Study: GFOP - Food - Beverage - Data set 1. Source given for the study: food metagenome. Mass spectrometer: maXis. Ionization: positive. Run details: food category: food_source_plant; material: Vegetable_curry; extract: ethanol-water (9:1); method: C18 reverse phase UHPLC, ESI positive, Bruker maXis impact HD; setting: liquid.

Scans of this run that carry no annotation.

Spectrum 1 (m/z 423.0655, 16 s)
++++ above 60% of base peak: 203.054, 365.107. ++ 5-25%: 185.044, 366.109. + below 5%: 204.057.

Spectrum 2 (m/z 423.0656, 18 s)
++++ above 60% of base peak: 365.107. +++ 25-60%: 203.053. ++ 5-25%: 185.043, 366.112.

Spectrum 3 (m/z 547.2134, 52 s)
++++ above 60% of base peak: 188.071. +++ 25-60%: 205.098. ++ 5-25%: 146.061, 189.076. + below 5%: 159.094, 206.101.

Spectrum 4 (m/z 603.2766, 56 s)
++++ above 60% of base peak: 188.071. +++ 25-60%: 205.097. ++ 5-25%: 146.062, 189.074. + below 5%: 206.097, 261.145.

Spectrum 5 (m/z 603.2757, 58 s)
++++ above 60% of base peak: 188.072. +++ 25-60%: 205.097. ++ 5-25%: 146.061, 189.077.

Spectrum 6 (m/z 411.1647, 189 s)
++++ above 60% of base peak: 411.166. +++ 25-60%: 409.183.

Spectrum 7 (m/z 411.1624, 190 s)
++++ above 60% of base peak: 411.164. ++ 5-25%: 409.186. + below 5%: 120.081, 133.103, 203.056, 233.117.

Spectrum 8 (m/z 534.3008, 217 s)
++++ above 60% of base peak: 534.300. ++ 5-25%: 70.068, 86.097, 129.101, 361.218, 462.795, 477.283, 482.290, 498.299, 507.275, 520.292. + below 5%: 120.085, 187.139, 512.290.

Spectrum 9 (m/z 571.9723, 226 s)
++++ above 60% of base peak: 571.973. +++ 25-60%: 183.114. ++ 5-25%: 86.098, 120.082, 157.134, 211.105, 221.131, 282.147, 367.236, 548.295, 548.628, 548.962. + below 5%: 201.090, 249.125.

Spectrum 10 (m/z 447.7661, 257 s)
++++ above 60% of base peak: 445.206. +++ 25-60%: 333.080. ++ 5-25%: 89.061, 133.087, 177.113, 334.081, 335.088, 446.211. + below 5%: 110.073, 120.085, 144.078.

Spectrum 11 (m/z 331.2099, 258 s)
++++ above 60% of base peak: 331.211. ++ 5-25%: 149.060, 202.108, 215.034, 216.125. + below 5%: 84.083, 105.034, 143.099, 145.049, 159.051, 329.200.

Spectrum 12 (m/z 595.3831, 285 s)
++++ above 60% of base peak: 289.216. ++ 5-25%: 115.078, 120.080, 127.041, 161.133, 167.106, 253.193, 271.204, 290.220, 433.336. + below 5%: 147.117, 162.137, 177.055, 434.335.

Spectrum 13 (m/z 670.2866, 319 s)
++++ above 60% of base peak: 622.027. ++ 5-25%: 185.093, 213.088, 348.159, 376.149, 495.222, 540.010, 623.032, 642.294. + below 5%: 238.125, 343.129, 386.198, 624.032.

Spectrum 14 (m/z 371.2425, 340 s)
++++ above 60% of base peak: 371.241. ++ 5-25%: 329.193. + below 5%: 203.035.

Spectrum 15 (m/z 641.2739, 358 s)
++++ above 60% of base peak: 344.087. +++ 25-60%: 263.061, 479.220, 641.274. ++ 5-25%: 145.048, 345.087, 381.072, 398.193, 398.697, 479.726, 480.224, 488.230, 560.249, 560.755.

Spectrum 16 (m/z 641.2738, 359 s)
++++ above 60% of base peak: 263.060, 344.086. +++ 25-60%: 641.277. ++ 5-25%: 145.052, 200.045, 345.090, 381.070, 398.199, 479.225, 479.729, 480.232, 488.233, 560.250, 560.756.

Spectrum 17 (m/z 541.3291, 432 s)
++++ above 60% of base peak: 485.264. +++ 25-60%: 104.108. ++ 5-25%: 146.982, 339.290, 475.214, 486.269, 504.345, 541.328. + below 5%: 184.073, 505.348.

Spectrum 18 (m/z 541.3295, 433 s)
++++ above 60% of base peak: 485.265. +++ 25-60%: 104.108, 539.319. ++ 5-25%: 146.982, 184.075, 339.289, 486.268, 504.349, 541.327. + below 5%: 86.097, 475.211.

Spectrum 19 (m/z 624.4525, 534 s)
++++ above 60% of base peak: 622.029. +++ 25-60%: 184.074. ++ 5-25%: 540.006. + below 5%: 477.990, 558.016.

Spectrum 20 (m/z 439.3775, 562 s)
++++ above 60% of base peak: 438.505. +++ 25-60%: 439.509. ++ 5-25%: 439.391.

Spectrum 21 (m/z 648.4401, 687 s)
++++ above 60% of base peak: 648.437. ++ 5-25%: 365.105, 447.299, 525.849. + below 5%: 438.282, 452.287.

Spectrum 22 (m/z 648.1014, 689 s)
++++ above 60% of base peak: 648.104. ++ 5-25%: 365.106, 438.792, 563.370.

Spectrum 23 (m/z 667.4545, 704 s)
++++ above 60% of base peak: 667.452. ++ 5-25%: 365.103.

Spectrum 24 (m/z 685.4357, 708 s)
++++ above 60% of base peak: 685.435. + below 5%: 685.263.

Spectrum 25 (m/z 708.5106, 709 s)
++++ above 60% of base peak: 495.266, 551.328, 607.390, 663.453. +++ 25-60%: 552.333, 608.394, 664.456. ++ 5-25%: 439.201, 496.269, 553.333, 609.398, 665.460. + below 5%: 497.269.

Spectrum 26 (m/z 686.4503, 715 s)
++++ above 60% of base peak: 686.451. ++ 5-25%: 533.329, 671.116.

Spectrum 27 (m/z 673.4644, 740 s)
++++ above 60% of base peak: 605.474. +++ 25-60%: 606.480. ++ 5-25%: 383.318, 405.296, 439.374, 461.358, 607.479. + below 5%: 384.320, 462.367, 605.350.

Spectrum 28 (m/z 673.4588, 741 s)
++++ above 60% of base peak: 605.476. +++ 25-60%: 606.476. ++ 5-25%: 383.319, 405.300, 439.376, 461.360, 607.485. + below 5%: 183.176, 462.366, 605.392.
